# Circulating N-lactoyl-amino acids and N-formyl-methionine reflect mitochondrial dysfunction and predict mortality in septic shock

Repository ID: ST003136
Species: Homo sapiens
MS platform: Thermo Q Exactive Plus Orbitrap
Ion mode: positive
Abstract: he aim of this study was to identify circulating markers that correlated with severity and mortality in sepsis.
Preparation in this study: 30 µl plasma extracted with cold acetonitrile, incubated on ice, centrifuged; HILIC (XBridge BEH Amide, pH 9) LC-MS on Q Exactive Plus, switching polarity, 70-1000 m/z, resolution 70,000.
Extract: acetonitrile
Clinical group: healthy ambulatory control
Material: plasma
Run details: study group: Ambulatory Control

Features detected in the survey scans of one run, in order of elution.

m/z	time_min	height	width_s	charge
727.029	6.83	5.0e4	11	-
269.115	6.83	4.7e4	5	-
178.035	6.83	4.6e4	25	-
263.124	6.83	4.6e4	13	-
450.993	6.83	3.9e4	7	-
403.083	6.85	4.8e5	7	1
128.953	6.85	3.9e5	4	-
346.020	6.85	1.1e5	19	-
148.080	6.85	9.8e4	26	-
104.107	6.85	8.6e4	35	-
119.086	6.85	5.3e4	75	-
302.020	6.85	5.0e4	18	-
523.071	6.85	4.5e4	8	-
239.106	6.85	3.8e4	24	-
154.086	6.85	3.8e4	8	-
122.096	6.85	3.6e4	288	-
323.181	6.87	8.5e5	6	1
473.149	6.87	2.9e5	6	-
451.167	6.87	1.4e5	6	-
73.076	6.87	1.2e5	45	-
385.073	6.87	1.0e5	6	-
409.104	6.87	9.7e4	6	-
145.061	6.87	9.0e4	21	-
171.076	6.87	8.5e4	30	-
182.081	6.87	7.5e4	12	-
192.106	6.87	7.2e4	26	-
103.050	6.87	5.3e4	28	-
191.091	6.87	4.9e4	6	-
203.066	6.87	4.3e4	7	-
329.096	6.87	4.3e4	6	-
197.053	6.87	3.8e4	16	-
337.061	6.89	9.7e5	21	1
351.187	6.89	5.8e5	6	1
351.212	6.89	3.2e5	6	1
329.201	6.89	1.7e5	6	-
357.207	6.89	1.6e5	6	-
425.065	6.89	1.3e5	7	-
353.035	6.89	1.3e5	21	-
451.203	6.89	1.3e5	7	-
161.038	6.89	1.2e5	7	-
132.085	6.89	1.1e5	16	-
651.134	6.89	1.1e5	12	-
256.300	6.89	9.0e4	225	-
357.233	6.89	7.2e4	5	-
206.102	6.89	6.2e4	7	-
198.037	6.89	5.5e4	12	-
441.039	6.89	5.1e4	5	-
387.151	6.89	4.6e4	7	-
673.116	6.89	4.5e4	17	-
115.095	6.89	4.2e4	355	-
782.567	6.89	4.1e4	12	-
146.118	6.89	3.9e4	66	-
132.077	6.91	7.6e5	23	1
80.049	6.91	4.0e5	72	-
257.074	6.91	3.6e5	12	1
124.087	6.91	2.2e5	54	-
176.103	6.91	1.9e5	18	-
396.990	6.91	1.5e5	15	-
367.991	6.91	1.4e5	76	-
318.129	6.91	1.4e5	21	-
689.081	6.91	1.0e5	12	-
211.069	6.91	9.4e4	13	-
390.982	6.91	9.3e4	15	-
293.182	6.91	8.4e4	5	-
758.569	6.91	7.8e4	13	-
304.040	6.91	7.0e4	11	-
188.176	6.91	6.7e4	40	-
85.028	6.91	6.1e4	14	-
273.049	6.91	5.5e4	10	-
375.018	6.91	5.1e4	36	-
370.999	6.91	4.9e4	20	-
214.032	6.91	4.8e4	69	-
108.056	6.91	4.7e4	72	-
227.064	6.91	4.5e4	12	-
289.071	6.91	4.5e4	66	-
331.111	6.91	4.3e4	10	-
194.102	6.91	4.2e4	72	-
318.059	6.91	4.0e4	76	-
127.039	6.91	3.6e4	23	-
150.058	6.91	3.6e4	17	-
342.188	6.93	3.1e5	7	-
277.139	6.93	1.6e5	9	-
217.129	6.93	1.3e5	7	-
359.124	6.93	1.3e5	66	-
441.145	6.93	1.2e5	5	-
173.140	6.93	9.9e4	6	-
129.102	6.93	8.1e4	17	-
457.010	6.93	6.9e4	11	-
350.229	6.93	6.1e4	6	-
478.992	6.93	5.8e4	15	-
415.148	6.93	5.8e4	6	-
359.153	6.93	5.2e4	6	-
711.063	6.93	5.2e4	12	-
112.087	6.93	4.5e4	28	-
386.124	6.93	4.3e4	67	-
511.163	6.93	4.1e4	5	-
137.071	6.93	4.0e4	74	-
84.291	6.93	3.7e4	5	-
522.202	6.95	1.9e5	9	1
135.096	6.95	1.7e5	26	-
300.167	6.95	1.3e5	9	-
232.140	6.95	1.2e5	6	-
81.045	6.95	1.0e5	121	-
325.113	6.95	7.4e4	7	-
174.087	6.95	7.0e4	25	-
172.172	6.95	5.5e4	21	-
320.034	6.95	4.6e4	16	-
145.049	6.95	4.0e4	16	-
320.013	6.95	3.9e4	7	-
97.028	6.95	3.8e4	14	-
347.121	6.98	7.0e5	11	1
88.076	6.98	6.0e5	81	-
359.043	6.98	3.8e5	38	1
317.132	6.98	3.2e5	7	-
527.158	6.98	2.8e5	7	1
157.061	6.98	2.0e5	60	-
381.025	6.98	1.6e5	15	-
333.106	6.98	1.6e5	7	-
353.141	6.98	1.5e5	11	-
543.132	6.98	9.5e4	6	-
323.152	6.98	7.8e4	7	-
430.161	6.98	7.2e4	64	-
111.075	6.98	7.1e4	34	-
211.105	6.98	6.8e4	10	-
158.081	6.98	6.5e4	28	-
175.108	6.98	5.8e4	14	-
262.081	6.98	5.8e4	29	-
246.133	6.98	5.4e4	6	-
337.050	6.98	4.1e4	19	-
412.964	6.98	3.9e4	27	-
82.052	6.98	3.9e4	32	-
263.056	6.98	3.9e4	65	-
336.008	6.98	3.8e4	14	-
154.061	6.98	3.7e4	62	-
239.139	7.00	1.3e5	9	-
353.191	7.00	1.0e5	8	-
403.007	7.00	6.0e4	55	-
501.198	7.00	5.0e4	29	-
332.193	7.00	4.6e4	5	-
198.085	7.02	6.3e4	34	-
314.182	7.04	1.1e5	8	-
219.134	7.04	7.9e4	9	-
255.134	7.04	6.8e4	6	-
119.082	7.04	6.7e4	57	-
199.069	7.04	6.7e4	23	-
297.175	7.06	2.7e5	8	-
84.081	7.06	2.1e5	9	-
273.144	7.06	1.2e5	10	-
247.140	7.06	1.0e5	8	-
189.123	7.06	9.1e4	8	-
157.074	7.06	8.2e4	28	-
375.098	7.06	7.4e4	62	-
353.129	7.06	7.2e4	11	-
172.097	7.06	6.5e4	24	-
593.050	7.06	4.6e4	12	-
446.135	7.06	4.3e4	55	-
255.047	7.06	4.0e4	15	-
571.068	7.08	4.7e4	10	-
577.086	7.08	3.9e4	13	-
278.987	7.10	6.6e5	12	1
284.995	7.10	4.2e5	27	-
306.977	7.10	2.0e5	27	-
300.969	7.10	6.4e4	27	-
346.969	7.10	5.1e4	32	-
193.010	7.10	4.0e4	17	-
151.983	7.10	3.9e4	13	-
169.058	7.12	2.2e5	37	-
185.032	7.12	1.1e5	26	-
196.010	7.12	8.1e4	29	-
177.123	7.12	6.1e4	24	-
156.070	7.12	5.4e4	27	-
322.951	7.12	4.8e4	32	-
177.999	7.12	4.4e4	12	-
286.991	7.12	4.1e4	26	-
599.068	7.12	3.8e4	14	-
233.150	7.17	2.1e5	8	-
194.033	7.17	6.1e4	40	-
225.123	7.19	4.8e5	8	1
178.059	7.19	2.2e5	51	-
226.116	7.19	2.1e5	13	-
242.090	7.19	1.5e5	12	-
204.134	7.19	1.1e5	13	-
214.059	7.19	4.9e4	24	-
281.048	7.19	4.5e4	62	-
156.071	7.19	4.4e4	14	-
302.135	7.21	9.8e4	14	-
251.160	7.27	8.4e4	8	-
203.053	7.27	7.7e4	61	-
657.221	7.30	1.7e5	7	1
318.177	7.30	4.1e4	7	-
530.788	7.32	4.5e4	16	2
232.141	7.34	5.8e4	9	-
184.073	7.36	6.2e5	18	1
304.161	7.36	3.8e5	9	1
206.055	7.36	8.8e4	16	-
315.068	7.36	6.7e4	14	-
290.146	7.41	1.4e5	10	-
279.155	7.41	5.0e4	12	-
276.155	7.47	9.4e4	11	1
226.988	7.47	8.1e4	55	-
